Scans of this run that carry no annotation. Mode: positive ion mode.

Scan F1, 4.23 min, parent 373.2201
[
mz: 147.040; height: 100,
mz: 187.011; height: 111,
mz: 264.916; height: 89,
mz: 289.945; height: 114,
mz: 304.085; height: 96,
mz: 314.910; height: 100,
mz: 328.139; height: 96,
mz: 330.999; height: 122,
mz: 349.389; height: 107,
mz: 373.221; height: 1000
]

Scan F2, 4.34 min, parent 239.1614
[
mz: 170.940; height: 84,
mz: 177.921; height: 48,
mz: 187.026; height: 41,
mz: 198.972; height: 43,
mz: 239.164; height: 1000
]

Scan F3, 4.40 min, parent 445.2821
[
mz: 273.168; height: 61,
mz: 273.949; height: 56,
mz: 291.958; height: 42,
mz: 311.914; height: 59,
mz: 331.209; height: 52,
mz: 340.197; height: 70,
mz: 360.855; height: 59,
mz: 372.905; height: 59,
mz: 411.996; height: 63,
mz: 445.276; height: 1000
]

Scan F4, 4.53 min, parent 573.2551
[
mz: 222.935; height: 61,
mz: 224.035; height: 79,
mz: 384.106; height: 79,
mz: 418.876; height: 64,
mz: 425.780; height: 79,
mz: 456.947; height: 128,
mz: 497.043; height: 122,
mz: 527.008; height: 97,
mz: 571.351; height: 64,
mz: 573.255; height: 1000
]

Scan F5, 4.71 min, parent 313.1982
[
mz: 101.025; height: 22,
mz: 144.997; height: 25,
mz: 177.045; height: 27,
mz: 187.034; height: 22,
mz: 195.023; height: 23,
mz: 199.071; height: 22,
mz: 218.041; height: 25,
mz: 219.012; height: 22,
mz: 311.181; height: 27,
mz: 313.201; height: 1000
]

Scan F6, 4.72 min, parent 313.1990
[
mz: 152.030; height: 24,
mz: 192.905; height: 26,
mz: 228.937; height: 31,
mz: 236.063; height: 27,
mz: 247.175; height: 31,
mz: 260.082; height: 25,
mz: 261.307; height: 29,
mz: 293.292; height: 37,
mz: 302.254; height: 24,
mz: 313.198; height: 1000
]

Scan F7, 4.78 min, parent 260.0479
[
mz: 167.052; height: 162,
mz: 186.028; height: 176,
mz: 196.038; height: 216,
mz: 207.032; height: 248,
mz: 223.071; height: 171,
mz: 224.023; height: 230,
mz: 224.065; height: 135,
mz: 224.990; height: 176,
mz: 225.044; height: 446,
mz: 260.051; height: 1000
]

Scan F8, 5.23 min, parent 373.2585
[
mz: 149.058; height: 99,
mz: 242.033; height: 113,
mz: 253.153; height: 89,
mz: 268.843; height: 75,
mz: 273.168; height: 82,
mz: 346.022; height: 55,
mz: 356.059; height: 78,
mz: 371.246; height: 38,
mz: 373.256; height: 1000
]

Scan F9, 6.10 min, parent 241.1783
[
mz: 81.032; height: 1000,
mz: 139.075; height: 502,
mz: 142.055; height: 437,
mz: 143.065; height: 129,
mz: 153.091; height: 262,
mz: 168.114; height: 141,
mz: 183.133; height: 365,
mz: 187.926; height: 118,
mz: 217.024; height: 122,
mz: 234.101; height: 179
]

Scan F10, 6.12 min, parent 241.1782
[
mz: 81.031; height: 768,
mz: 109.069; height: 113,
mz: 139.074; height: 1000,
mz: 142.058; height: 188,
mz: 153.089; height: 296,
mz: 155.002; height: 108,
mz: 168.112; height: 113,
mz: 183.135; height: 365,
mz: 220.039; height: 97,
mz: 241.180; height: 437
]

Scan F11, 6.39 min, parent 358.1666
[
mz: 81.069; height: 47,
mz: 156.036; height: 97,
mz: 191.887; height: 47,
mz: 200.042; height: 44,
mz: 219.015; height: 50,
mz: 228.020; height: 44,
mz: 277.131; height: 50,
mz: 293.096; height: 45,
mz: 347.102; height: 63,
mz: 358.166; height: 1000
]

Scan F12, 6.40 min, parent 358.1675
[
mz: 228.057; height: 59,
mz: 269.154; height: 23,
mz: 277.136; height: 79,
mz: 293.058; height: 23,
mz: 311.064; height: 52,
mz: 317.188; height: 18,
mz: 334.365; height: 22,
mz: 335.185; height: 24,
mz: 356.286; height: 22,
mz: 358.165; height: 1000
]

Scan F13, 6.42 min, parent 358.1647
[
mz: 147.044; height: 35,
mz: 149.016; height: 33,
mz: 187.105; height: 36,
mz: 219.100; height: 40,
mz: 277.142; height: 64,
mz: 309.220; height: 41,
mz: 311.069; height: 108,
mz: 317.151; height: 35,
mz: 349.167; height: 40,
mz: 358.166; height: 1000
]

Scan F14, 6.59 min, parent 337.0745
[
mz: 81.069; height: 74,
mz: 125.033; height: 71,
mz: 195.997; height: 74,
mz: 217.020; height: 77,
mz: 255.148; height: 83,
mz: 281.021; height: 61,
mz: 291.007; height: 58,
mz: 315.969; height: 64,
mz: 321.245; height: 58,
mz: 337.078; height: 1000
]

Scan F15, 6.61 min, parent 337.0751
[
mz: 84.055; height: 50,
mz: 119.085; height: 50,
mz: 227.033; height: 61,
mz: 264.010; height: 57,
mz: 265.948; height: 54,
mz: 282.982; height: 64,
mz: 291.124; height: 59,
mz: 312.088; height: 57,
mz: 316.939; height: 59,
mz: 337.076; height: 1000
]

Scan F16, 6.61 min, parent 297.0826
[
mz: 177.001; height: 338,
mz: 191.994; height: 408,
mz: 210.021; height: 423,
mz: 225.042; height: 591,
mz: 250.979; height: 352,
mz: 266.177; height: 352,
mz: 266.994; height: 916,
mz: 281.047; height: 873,
mz: 283.000; height: 408,
mz: 283.027; height: 1000
]

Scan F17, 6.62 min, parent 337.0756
[
mz: 243.002; height: 62,
mz: 253.959; height: 99,
mz: 273.967; height: 56,
mz: 280.992; height: 59,
mz: 337.074; height: 1000
]

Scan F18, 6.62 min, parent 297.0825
[
mz: 207.026; height: 477,
mz: 209.013; height: 977,
mz: 226.037; height: 455,
mz: 236.007; height: 750,
mz: 249.986; height: 659,
mz: 252.118; height: 841,
mz: 267.993; height: 409,
mz: 281.056; height: 477,
mz: 282.052; height: 1000,
mz: 283.029; height: 841
]

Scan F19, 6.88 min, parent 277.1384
[
mz: 116.991; height: 65,
mz: 133.967; height: 71,
mz: 147.032; height: 65,
mz: 149.017; height: 168,
mz: 156.033; height: 118,
mz: 167.026; height: 94,
mz: 214.083; height: 79,
mz: 234.011; height: 71,
mz: 251.017; height: 35,
mz: 277.135; height: 1000
]

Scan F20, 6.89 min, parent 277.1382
[
mz: 93.066; height: 57,
mz: 156.032; height: 97,
mz: 165.038; height: 36,
mz: 167.023; height: 54,
mz: 180.028; height: 39,
mz: 196.110; height: 43,
mz: 215.027; height: 36,
mz: 217.038; height: 53,
mz: 227.005; height: 43,
mz: 277.139; height: 1000
]

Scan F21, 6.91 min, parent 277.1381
[
mz: 76.973; height: 80,
mz: 83.048; height: 80,
mz: 141.003; height: 88,
mz: 156.039; height: 101,
mz: 184.995; height: 80,
mz: 194.981; height: 90,
mz: 200.035; height: 85,
mz: 203.030; height: 96,
mz: 262.044; height: 101,
mz: 277.140; height: 1000
]

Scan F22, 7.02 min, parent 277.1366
[
mz: 147.028; height: 72,
mz: 149.129; height: 72,
mz: 156.032; height: 105,
mz: 164.024; height: 82,
mz: 179.109; height: 76,
mz: 196.119; height: 191,
mz: 256.007; height: 95,
mz: 256.109; height: 109,
mz: 268.129; height: 112,
mz: 277.140; height: 1000
]

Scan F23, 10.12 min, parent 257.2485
[
mz: 83.087; height: 69,
mz: 85.101; height: 104,
mz: 87.042; height: 54,
mz: 103.074; height: 50,
mz: 104.079; height: 54,
mz: 109.099; height: 63,
mz: 131.111; height: 50,
mz: 160.986; height: 50,
mz: 232.977; height: 54,
mz: 257.250; height: 1000
]

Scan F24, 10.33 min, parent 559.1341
[
mz: 187.897; height: 55,
mz: 216.004; height: 44,
mz: 218.993; height: 38,
mz: 230.101; height: 48,
mz: 378.962; height: 36,
mz: 497.838; height: 59,
mz: 500.529; height: 59,
mz: 543.218; height: 52,
mz: 557.158; height: 52,
mz: 559.132; height: 1000
]

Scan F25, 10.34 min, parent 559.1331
[
mz: 178.958; height: 43,
mz: 225.043; height: 27,
mz: 227.039; height: 39,
mz: 283.051; height: 24,
mz: 318.938; height: 27,
mz: 372.095; height: 24,
mz: 374.115; height: 48,
mz: 447.100; height: 36,
mz: 540.775; height: 24,
mz: 559.132; height: 1000
]

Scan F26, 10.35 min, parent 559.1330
[
mz: 221.079; height: 17,
mz: 224.076; height: 16,
mz: 225.043; height: 24,
mz: 225.063; height: 23,
mz: 266.996; height: 18,
mz: 323.995; height: 18,
mz: 373.101; height: 47,
mz: 374.103; height: 16,
mz: 440.960; height: 15,
mz: 559.133; height: 1000
]

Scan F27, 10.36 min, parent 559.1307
[
mz: 123.038; height: 33,
mz: 173.982; height: 25,
mz: 291.011; height: 24,
mz: 307.235; height: 22,
mz: 415.243; height: 19,
mz: 442.036; height: 30,
mz: 475.979; height: 34,
mz: 476.240; height: 30,
mz: 504.009; height: 23,
mz: 559.130; height: 1000
]

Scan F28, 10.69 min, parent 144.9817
[
mz: 84.958; height: 50,
mz: 85.038; height: 141,
mz: 120.979; height: 78,
mz: 121.948; height: 103,
mz: 121.966; height: 622,
mz: 123.964; height: 109,
mz: 131.962; height: 231,
mz: 132.961; height: 53,
mz: 144.981; height: 1000
]

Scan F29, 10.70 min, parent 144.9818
[
mz: 102.963; height: 51,
mz: 104.044; height: 99,
mz: 114.961; height: 91,
mz: 121.965; height: 624,
mz: 123.968; height: 131,
mz: 131.959; height: 175,
mz: 144.981; height: 1000
]

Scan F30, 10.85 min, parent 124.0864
[
mz: 83.061; height: 56,
mz: 115.970; height: 45,
mz: 124.089; height: 1000
]

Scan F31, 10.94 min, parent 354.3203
[
mz: 102.984; height: 164,
mz: 124.085; height: 111,
mz: 131.085; height: 181,
mz: 145.105; height: 115,
mz: 145.947; height: 111,
mz: 313.294; height: 274,
mz: 314.293; height: 137,
mz: 316.869; height: 106,
mz: 331.303; height: 584,
mz: 354.317; height: 1000
]

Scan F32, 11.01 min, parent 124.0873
[
mz: 123.066; height: 63,
mz: 123.090; height: 106,
mz: 123.962; height: 95,
mz: 124.037; height: 153,
mz: 124.086; height: 1000
]

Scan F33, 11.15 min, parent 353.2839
[
mz: 90.043; height: 73,
mz: 90.983; height: 73,
mz: 95.002; height: 73,
mz: 162.993; height: 109,
mz: 285.281; height: 94,
mz: 313.296; height: 232,
mz: 331.304; height: 1000,
mz: 332.307; height: 290,
mz: 351.145; height: 82,
mz: 353.284; height: 545
]

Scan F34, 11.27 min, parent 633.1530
[
mz: 224.058; height: 55,
mz: 224.805; height: 37,
mz: 266.998; height: 67,
mz: 301.082; height: 41,
mz: 301.794; height: 26,
mz: 302.060; height: 29,
mz: 312.910; height: 36,
mz: 404.179; height: 28,
mz: 460.783; height: 30,
mz: 633.149; height: 1000
]

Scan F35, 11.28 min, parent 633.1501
[
mz: 223.065; height: 29,
mz: 244.070; height: 25,
mz: 281.066; height: 26,
mz: 295.903; height: 29,
mz: 297.057; height: 25,
mz: 301.048; height: 23,
mz: 357.077; height: 37,
mz: 373.097; height: 39,
mz: 430.088; height: 29,
mz: 633.150; height: 1000
]

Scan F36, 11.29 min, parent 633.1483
[
mz: 155.002; height: 16,
mz: 225.066; height: 18,
mz: 297.081; height: 17,
mz: 353.281; height: 19,
mz: 355.068; height: 19,
mz: 362.039; height: 24,
mz: 371.096; height: 19,
mz: 373.074; height: 29,
mz: 617.379; height: 18,
mz: 633.150; height: 1000
]

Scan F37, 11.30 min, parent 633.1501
[
mz: 132.970; height: 67,
mz: 265.097; height: 83,
mz: 287.008; height: 58,
mz: 296.936; height: 75,
mz: 367.749; height: 96,
mz: 372.093; height: 50,
mz: 375.113; height: 54,
mz: 500.982; height: 71,
mz: 542.820; height: 67,
mz: 633.154; height: 1000
]

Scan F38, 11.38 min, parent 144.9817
[
mz: 85.038; height: 97,
mz: 102.068; height: 59,
mz: 121.964; height: 1000,
mz: 123.967; height: 121,
mz: 131.963; height: 226,
mz: 144.983; height: 744
]

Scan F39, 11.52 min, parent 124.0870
[
mz: 83.059; height: 72,
mz: 84.080; height: 72,
mz: 115.965; height: 84,
mz: 124.088; height: 1000
]

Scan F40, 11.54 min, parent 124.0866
[
mz: 123.078; height: 50,
mz: 123.094; height: 54,
mz: 124.043; height: 147,
mz: 124.086; height: 1000
]

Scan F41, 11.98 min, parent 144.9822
[
mz: 85.028; height: 34,
mz: 85.040; height: 37,
mz: 103.953; height: 47,
mz: 104.044; height: 69,
mz: 121.965; height: 1000,
mz: 123.969; height: 45,
mz: 131.962; height: 211,
mz: 132.066; height: 31,
mz: 133.971; height: 34,
mz: 144.981; height: 854
]

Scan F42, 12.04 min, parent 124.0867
[
mz: 115.969; height: 25,
mz: 124.086; height: 1000
]

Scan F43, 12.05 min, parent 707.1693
[
mz: 190.059; height: 28,
mz: 209.010; height: 26,
mz: 223.065; height: 54,
mz: 225.044; height: 60,
mz: 284.819; height: 39,
mz: 373.100; height: 36,
mz: 474.835; height: 25,
mz: 611.705; height: 27,
mz: 702.717; height: 26,
mz: 707.167; height: 1000
]

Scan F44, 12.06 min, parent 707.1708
[
mz: 207.077; height: 22,
mz: 211.052; height: 22,
mz: 223.064; height: 40,
mz: 225.067; height: 20,
mz: 285.010; height: 36,
mz: 295.882; height: 21,
mz: 300.067; height: 47,
mz: 371.110; height: 36,
mz: 373.110; height: 22,
mz: 707.174; height: 1000
]

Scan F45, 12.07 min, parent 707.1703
[
mz: 149.045; height: 57,
mz: 184.886; height: 41,
mz: 217.000; height: 30,
mz: 281.054; height: 40,
mz: 299.060; height: 45,
mz: 301.050; height: 47,
mz: 356.093; height: 50,
mz: 359.061; height: 30,
mz: 373.111; height: 65,
mz: 707.173; height: 1000
]

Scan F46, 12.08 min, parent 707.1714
[
mz: 181.117; height: 39,
mz: 223.063; height: 36,
mz: 352.037; height: 36,
mz: 374.250; height: 55,
mz: 445.124; height: 47,
mz: 540.638; height: 34,
mz: 604.695; height: 33,
mz: 612.846; height: 40,
mz: 646.745; height: 44,
mz: 707.173; height: 1000
]

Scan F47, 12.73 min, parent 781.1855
[
mz: 225.044; height: 33,
mz: 285.007; height: 21,
mz: 297.091; height: 28,
mz: 299.061; height: 36,
mz: 355.072; height: 37,
mz: 371.107; height: 48,
mz: 372.096; height: 25,
mz: 373.100; height: 53,
mz: 374.103; height: 22,
mz: 781.185; height: 1000
]

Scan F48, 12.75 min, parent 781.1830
[
mz: 105.987; height: 30,
mz: 165.997; height: 27,
mz: 167.053; height: 36,
mz: 301.053; height: 38,
mz: 359.014; height: 31,
mz: 360.031; height: 29,
mz: 372.099; height: 29,
mz: 373.101; height: 50,
mz: 615.073; height: 31,
mz: 781.191; height: 1000
]

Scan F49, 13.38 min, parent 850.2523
[
mz: 225.042; height: 402,
mz: 281.054; height: 240,
mz: 285.006; height: 299,
mz: 299.062; height: 361,
mz: 341.020; height: 268,
mz: 355.071; height: 794,
mz: 359.034; height: 340,
mz: 371.103; height: 1000,
mz: 373.099; height: 259,
mz: 445.112; height: 259
]

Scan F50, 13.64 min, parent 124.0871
[
mz: 83.062; height: 9,
mz: 124.087; height: 1000
]

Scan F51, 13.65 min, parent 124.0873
[
mz: 83.060; height: 14,
mz: 124.087; height: 1000
]

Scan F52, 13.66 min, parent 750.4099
[
mz: 333.068; height: 62,
mz: 471.155; height: 103,
mz: 487.178; height: 77,
mz: 693.360; height: 98,
mz: 694.358; height: 64,
mz: 695.352; height: 79,
mz: 709.381; height: 1000,
mz: 710.388; height: 470,
mz: 711.384; height: 428,
mz: 712.382; height: 169
]

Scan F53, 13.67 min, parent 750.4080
[
mz: 219.095; height: 34,
mz: 331.149; height: 38,
mz: 693.353; height: 63,
mz: 694.345; height: 31,
mz: 695.368; height: 24,
mz: 696.357; height: 38,
mz: 709.383; height: 1000,
mz: 710.385; height: 507,
mz: 711.383; height: 459,
mz: 712.388; height: 157
]

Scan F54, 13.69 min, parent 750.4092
[
mz: 387.212; height: 36,
mz: 487.185; height: 34,
mz: 693.348; height: 101,
mz: 694.356; height: 49,
mz: 695.365; height: 35,
mz: 696.365; height: 33,
mz: 709.382; height: 1000,
mz: 710.386; height: 477,
mz: 711.383; height: 430,
mz: 712.385; height: 171
]

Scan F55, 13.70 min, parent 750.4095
[
mz: 219.095; height: 45,
mz: 331.149; height: 29,
mz: 693.352; height: 75,
mz: 694.356; height: 64,
mz: 695.352; height: 41,
mz: 709.384; height: 1000,
mz: 710.387; height: 472,
mz: 711.382; height: 411,
mz: 712.387; height: 154,
mz: 713.381; height: 32
]

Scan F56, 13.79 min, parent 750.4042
[
mz: 472.153; height: 27,
mz: 489.168; height: 28,
mz: 693.346; height: 111,
mz: 694.350; height: 54,
mz: 695.331; height: 39,
mz: 709.381; height: 1000,
mz: 710.383; height: 491,
mz: 711.377; height: 338,
mz: 712.381; height: 133,
mz: 713.371; height: 40
]

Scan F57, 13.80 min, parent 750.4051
[
mz: 387.215; height: 55,
mz: 693.344; height: 63,
mz: 694.355; height: 62,
mz: 695.353; height: 50,
mz: 709.378; height: 1000,
mz: 710.384; height: 371,
mz: 711.378; height: 364,
mz: 712.385; height: 186,
mz: 713.382; height: 46,
mz: 750.397; height: 57
]

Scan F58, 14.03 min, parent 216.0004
[
mz: 81.022; height: 53,
mz: 87.973; height: 240,
mz: 133.928; height: 94,
mz: 147.084; height: 85,
mz: 166.070; height: 69,
mz: 173.988; height: 1000,
mz: 174.999; height: 114,
mz: 175.101; height: 110,
mz: 188.080; height: 106,
mz: 216.003; height: 94
]

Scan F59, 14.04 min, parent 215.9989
[
mz: 87.977; height: 459,
mz: 154.979; height: 97,
mz: 173.986; height: 1000,
mz: 179.143; height: 82,
mz: 190.987; height: 78,
mz: 194.005; height: 148,
mz: 198.074; height: 97,
mz: 202.135; height: 82,
mz: 213.004; height: 93,
mz: 215.997; height: 362
]

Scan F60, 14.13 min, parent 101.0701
[
mz: 89.002; height: 108,
mz: 101.071; height: 1000
]

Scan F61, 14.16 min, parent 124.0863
[
mz: 121.966; height: 15,
mz: 124.086; height: 1000
]

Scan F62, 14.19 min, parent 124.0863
[
mz: 121.967; height: 11,
mz: 124.086; height: 1000
]

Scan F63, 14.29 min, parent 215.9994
[
mz: 80.947; height: 60,
mz: 85.063; height: 60,
mz: 87.975; height: 541,
mz: 134.062; height: 73,
mz: 173.989; height: 1000,
mz: 174.078; height: 43,
mz: 175.105; height: 54,
mz: 216.001; height: 358
]

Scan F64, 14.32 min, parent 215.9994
[
mz: 82.942; height: 38,
mz: 87.976; height: 403,
mz: 88.975; height: 73,
mz: 98.920; height: 38,
mz: 130.983; height: 58,
mz: 148.948; height: 50,
mz: 173.990; height: 1000,
mz: 175.098; height: 40,
mz: 176.117; height: 35,
mz: 216.000; height: 276
]

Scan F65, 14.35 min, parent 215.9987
[
mz: 80.947; height: 185,
mz: 87.975; height: 472,
mz: 90.974; height: 155,
mz: 133.073; height: 43,
mz: 150.972; height: 39,
mz: 173.989; height: 1000,
mz: 174.995; height: 90,
mz: 194.098; height: 64,
mz: 206.106; height: 45,
mz: 215.995; height: 277
]

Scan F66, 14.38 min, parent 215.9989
[
mz: 80.947; height: 66,
mz: 87.977; height: 713,
mz: 173.950; height: 51,
mz: 173.990; height: 1000,
mz: 175.999; height: 61,
mz: 191.997; height: 56,
mz: 193.054; height: 73,
mz: 193.108; height: 53,
mz: 201.140; height: 51,
mz: 215.999; height: 381
]

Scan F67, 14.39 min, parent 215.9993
[
mz: 80.949; height: 167,
mz: 87.976; height: 376,
mz: 90.976; height: 53,
mz: 148.939; height: 37,
mz: 157.965; height: 26,
mz: 173.990; height: 1000,
mz: 191.998; height: 48,
mz: 192.982; height: 42,
mz: 207.137; height: 40,
mz: 215.996; height: 224
]

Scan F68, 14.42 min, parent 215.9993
[
mz: 87.955; height: 46,
mz: 87.977; height: 453,
mz: 90.977; height: 139,
mz: 157.027; height: 40,
mz: 158.962; height: 40,
mz: 162.989; height: 55,
mz: 164.080; height: 50,
mz: 173.988; height: 1000,
mz: 176.093; height: 59,
mz: 215.997; height: 177
]

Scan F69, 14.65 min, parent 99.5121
[
mz: 88.005; height: 602,
mz: 89.000; height: 172,
mz: 97.010; height: 1000,
mz: 98.008; height: 321
]

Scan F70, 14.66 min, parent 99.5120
[
mz: 78.999; height: 163,
mz: 88.003; height: 622,
mz: 89.001; height: 189,
mz: 89.977; height: 22,
mz: 97.009; height: 1000,
mz: 98.007; height: 424
]

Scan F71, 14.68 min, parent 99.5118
[
mz: 74.937; height: 49,
mz: 79.994; height: 66,
mz: 88.003; height: 480,
mz: 97.009; height: 1000,
mz: 98.007; height: 520
]

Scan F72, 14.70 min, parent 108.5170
[
mz: 76.998; height: 238,
mz: 84.996; height: 333,
mz: 87.003; height: 1000,
mz: 89.938; height: 171,
mz: 90.948; height: 133,
mz: 96.006; height: 647,
mz: 97.010; height: 257,
mz: 98.012; height: 943,
mz: 99.010; height: 324,
mz: 99.949; height: 352
]

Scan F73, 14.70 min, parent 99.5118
[
mz: 78.003; height: 284,
mz: 78.996; height: 136,
mz: 84.945; height: 97,
mz: 87.003; height: 966,
mz: 88.004; height: 778,
mz: 88.020; height: 153,
mz: 89.004; height: 489,
mz: 96.009; height: 574,
mz: 97.010; height: 1000,
mz: 98.007; height: 199
]

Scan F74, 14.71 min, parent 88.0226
[
mz: 77.998; height: 1000,
mz: 79.798; height: 163,
mz: 86.008; height: 446
]

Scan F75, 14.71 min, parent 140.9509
[
mz: 90.949; height: 108,
mz: 97.968; height: 68,
mz: 107.946; height: 58,
mz: 108.959; height: 66,
mz: 111.967; height: 52,
mz: 113.962; height: 104,
mz: 116.987; height: 110,
mz: 128.963; height: 62,
mz: 130.020; height: 68,
mz: 140.950; height: 1000
]

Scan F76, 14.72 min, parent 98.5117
[
mz: 74.934; height: 46,
mz: 77.999; height: 163,
mz: 78.998; height: 79,
mz: 86.007; height: 84,
mz: 87.004; height: 586,
mz: 88.000; height: 166,
mz: 88.113; height: 57,
mz: 95.010; height: 79,
mz: 96.008; height: 1000,
mz: 97.009; height: 349
]

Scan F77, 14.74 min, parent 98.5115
[
mz: 77.997; height: 228,
mz: 83.998; height: 48,
mz: 87.003; height: 1000,
mz: 87.998; height: 33,
mz: 88.019; height: 41,
mz: 90.007; height: 48,
mz: 90.947; height: 110,
mz: 96.010; height: 442,
mz: 97.010; height: 150
]

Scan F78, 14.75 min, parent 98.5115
[
mz: 77.998; height: 84,
mz: 79.016; height: 41,
mz: 86.007; height: 24,
mz: 87.003; height: 1000,
mz: 88.012; height: 76,
mz: 90.946; height: 81,
mz: 94.029; height: 43,
mz: 96.009; height: 589,
mz: 96.133; height: 33,
mz: 97.009; height: 160
]

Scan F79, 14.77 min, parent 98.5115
[
mz: 77.998; height: 126,
mz: 83.942; height: 81,
mz: 86.005; height: 47,
mz: 87.004; height: 1000,
mz: 88.004; height: 53,
mz: 90.947; height: 47,
mz: 95.011; height: 51,
mz: 96.009; height: 758,
mz: 96.122; height: 57,
mz: 97.009; height: 368
]

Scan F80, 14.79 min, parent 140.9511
[
mz: 85.944; height: 62,
mz: 90.951; height: 71,
mz: 102.951; height: 71,
mz: 107.950; height: 139,
mz: 113.957; height: 120,
mz: 117.031; height: 95,
mz: 117.938; height: 65,
mz: 118.971; height: 76,
mz: 123.082; height: 82,
mz: 140.950; height: 1000
]

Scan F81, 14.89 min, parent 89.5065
[
mz: 77.003; height: 21,
mz: 77.999; height: 103,
mz: 78.999; height: 14,
mz: 82.997; height: 10,
mz: 83.996; height: 11,
mz: 86.005; height: 65,
mz: 87.004; height: 1000
]

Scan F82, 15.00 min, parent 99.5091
[
mz: 87.003; height: 1000,
mz: 90.945; height: 118,
mz: 95.008; height: 137,
mz: 96.010; height: 323
]

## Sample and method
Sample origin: Citrus medica
MS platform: maXis 4G
Preparation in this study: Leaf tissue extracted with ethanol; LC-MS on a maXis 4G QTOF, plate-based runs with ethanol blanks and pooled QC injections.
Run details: material: leaf; extract: ethanol; strain: Citron
Project: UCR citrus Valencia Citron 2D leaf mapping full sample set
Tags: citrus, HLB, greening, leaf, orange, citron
